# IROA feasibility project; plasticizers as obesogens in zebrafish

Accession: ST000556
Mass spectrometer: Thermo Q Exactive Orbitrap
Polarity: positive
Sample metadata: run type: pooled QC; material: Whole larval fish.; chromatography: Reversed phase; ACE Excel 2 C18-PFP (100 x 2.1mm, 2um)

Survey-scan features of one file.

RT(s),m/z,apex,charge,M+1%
50,160.034,5.2e5,-,-
50,173.042,4.6e5,-,-
50,205.081,4.5e5,-,-
50,192.575,3.5e5,-,-
50,384.143,3.2e5,-,-
50,177.041,2.8e5,-,-
50,71.073,1.6e5,-,-
51,98.984,2.5e5,-,-
51,124.525,2.4e5,-,-
51,365.105,2.3e5,-,-
51,200.023,2.3e5,-,-
51,130.966,1.8e5,-,-
51,102.512,1.4e5,-,-
51,130.062,6.0e5,-,-
51,91.027,2.9e5,-,-
51,151.048,1.8e5,-,-
51,248.059,5.0e5,2,26
51,98.512,1.4e5,-,-
51,81.521,5.4e5,-,-
51,246.144,3.2e5,-,-
51,221.112,2.0e5,-,-
51,89.034,1.7e5,-,-
51,171.051,1.5e5,-,-
51,113.964,1.5e5,-,-
51,130.525,1.4e5,-,-
52,112.050,2.2e5,-,-
52,88.039,1.5e5,-,-
52,239.063,1.3e5,-,-
52,421.157,5.6e5,1,23
52,70.013,5.8e5,-,-
52,309.092,5.0e5,-,-
52,219.097,3.4e5,-,-
52,844.702,1.6e5,-,-
52,844.609,1.6e5,-,-
52,101.060,1.5e5,-,-
52,203.103,1.4e5,-,-
52,347.016,4.8e5,-,-
52,332.145,2.6e5,-,-
52,175.107,2.5e5,-,-
52,174.012,4.3e5,-,-
52,638.100,4.1e5,1,46
52,278.079,4.0e5,-,-
53,148.096,8.7e5,-,-
53,161.092,3.0e5,-,-
53,100.033,2.1e5,-,-
53,930.186,1.8e5,1,51
53,90.055,1.0e6,-,-
53,609.144,6.2e5,-,-
53,249.154,5.7e5,-,-
53,188.103,4.4e5,-,-
53,128.070,1.9e5,-,-
53,170.032,1.7e5,-,-
53,237.097,1.7e5,-,-
53,88.076,1.4e5,-,-
53,263.146,6.2e5,-,-
53,88.039,3.9e5,-,-
53,127.050,2.7e5,-,-
53,159.076,5.1e5,-,-
53,114.055,2.4e5,-,-
53,72.055,2.3e5,-,-
53,146.044,1.9e5,-,-
53,106.086,8.4e5,-,-
53,162.076,8.1e5,-,-
53,279.119,7.8e5,1,16
53,424.165,5.9e5,1,21
53,152.037,2.5e5,-,-
53,179.007,2.2e5,-,-
53,610.148,1.7e5,-,-
54,368.165,1.2e6,1,15
54,187.071,1.1e6,-,-
54,247.091,1.1e6,1,10
54,102.055,8.6e5,-,-
54,191.102,8.4e5,1,12
54,276.118,7.8e5,-,-
54,292.112,7.5e5,-,-
54,623.134,3.9e5,-,-
54,357.006,3.3e5,-,-
54,901.231,3.2e5,1,36
54,118.050,2.1e5,-,-
54,205.118,1.7e5,-,-
54,193.154,1.3e6,1,12
54,137.071,1.2e6,1,9
54,192.032,8.3e5,-,-
54,134.044,5.8e5,-,-
54,355.011,5.5e5,-,-
54,647.100,2.1e5,-,-
54,264.154,1.6e5,-,-
54,207.170,4.4e5,-,-
54,175.533,4.3e5,2,27
54,190.118,5.4e5,-,-
54,178.009,4.9e5,-,-
54,359.007,1.9e5,-,-
54,269.125,1.6e5,-,-
54,205.154,4.0e5,-,-
54,245.136,3.1e5,-,-
55,213.123,1.1e6,1,10
55,243.145,5.2e5,-,-
55,173.129,2.4e5,-,-
55,117.054,2.2e5,-,-
55,231.145,1.6e5,-,-
55,179.008,2.2e5,-,-
55,331.044,8.9e5,-,-
55,251.113,3.2e5,-,-
55,806.118,1.7e5,-,-
55,180.007,1.6e5,-,-
55,406.155,7.6e5,1,24
55,86.071,3.7e5,-,-
55,86.060,2.5e5,-,-
55,136.048,6.5e5,-,-
55,70.013,6.4e5,-,-
55,152.021,3.9e5,-,-
55,128.076,2.9e5,-,-
55,250.111,1.9e5,-,-
55,84.064,1.7e5,-,-
55,119.081,1.7e5,-,-
55,806.205,1.7e5,-,-
55,624.137,1.4e5,-,-
56,179.048,6.3e5,-,-
56,116.082,1.6e5,-,-
56,97.028,1.4e5,-,-
56,160.071,2.6e5,-,-
56,139.062,2.3e5,-,-
56,184.060,1.7e5,-,-
56,237.180,1.4e5,-,-
56,166.527,2.6e5,-,-
56,173.092,7.3e5,-,-
56,82.026,2.6e5,-,-
56,146.081,2.1e5,-,-
56,163.060,1.5e5,-,-
57,191.018,2.5e5,-,-
57,123.011,2.4e5,-,-
57,163.109,9.0e5,-,-
57,168.033,2.8e5,-,-
57,102.091,1.6e5,-,-
57,85.028,1.4e5,-,-
57,161.896,1.4e5,-,-
57,153.021,6.9e5,-,-
57,110.009,1.8e5,-,-
57,126.022,1.6e5,-,-
57,157.061,1.3e6,1,6
57,70.013,6.7e5,-,-
57,184.094,5.0e5,-,-
57,82.537,1.6e5,-,-
57,323.217,9.9e5,1,15
57,127.050,2.3e5,-,-
58,299.159,2.3e5,-,-
58,192.032,1.3e6,1,6
58,337.015,4.7e5,1,24
58,279.192,2.7e5,1,14
58,200.068,2.6e5,-,-
58,146.027,1.8e5,-,-
58,111.039,1.4e5,-,-
58,100.033,2.7e5,-,-
58,118.526,2.6e5,-,-
58,219.098,1.6e5,-,-
59,143.081,7.3e5,-,-
59,305.207,5.5e5,1,15
59,148.096,3.6e5,1,6
59,143.031,3.1e5,-,-
59,103.039,1.1e6,1,5
59,109.521,3.4e5,-,-
59,180.087,2.4e5,-,-
59,142.034,2.4e5,-,-
59,97.029,2.2e5,-,-
59,85.028,2.0e5,-,-
59,151.039,2.0e5,2,15
59,185.042,6.6e5,1,7
59,139.531,6.2e5,-,-
59,130.526,4.8e5,-,-
59,257.161,3.1e5,1,13
59,92.522,1.6e5,-,-
60,204.043,5.1e5,1,7
60,102.034,3.5e5,-,-
60,127.039,1.7e5,-,-
60,142.047,1.4e5,-,-
60,102.970,1.7e5,-,-
60,84.080,2.1e5,1,5
60,185.030,2.1e5,-,-
61,247.201,1.8e5,-,-
61,145.049,1.7e5,-,-
61,91.027,4.0e5,-,-
61,212.113,2.4e5,1,6
61,122.019,2.2e5,-,-
61,162.997,2.1e5,-,-
61,158.002,1.8e5,-,-
61,182.057,5.9e5,1,8
61,217.068,2.5e5,1,9
61,146.538,3.1e5,-,-
61,184.986,1.9e5,-,-
62,130.966,1.8e5,-,-
62,146.044,5.5e5,1,6
62,84.960,4.7e5,-,-
62,158.961,4.2e5,-,-
62,167.012,2.6e5,1,8
62,128.034,2.1e5,-,-
62,120.024,1.5e5,-,-
62,182.984,1.0e6,1,6
62,159.969,7.7e5,1,4
62,143.997,7.7e5,1,3
62,139.982,5.2e5,-,-
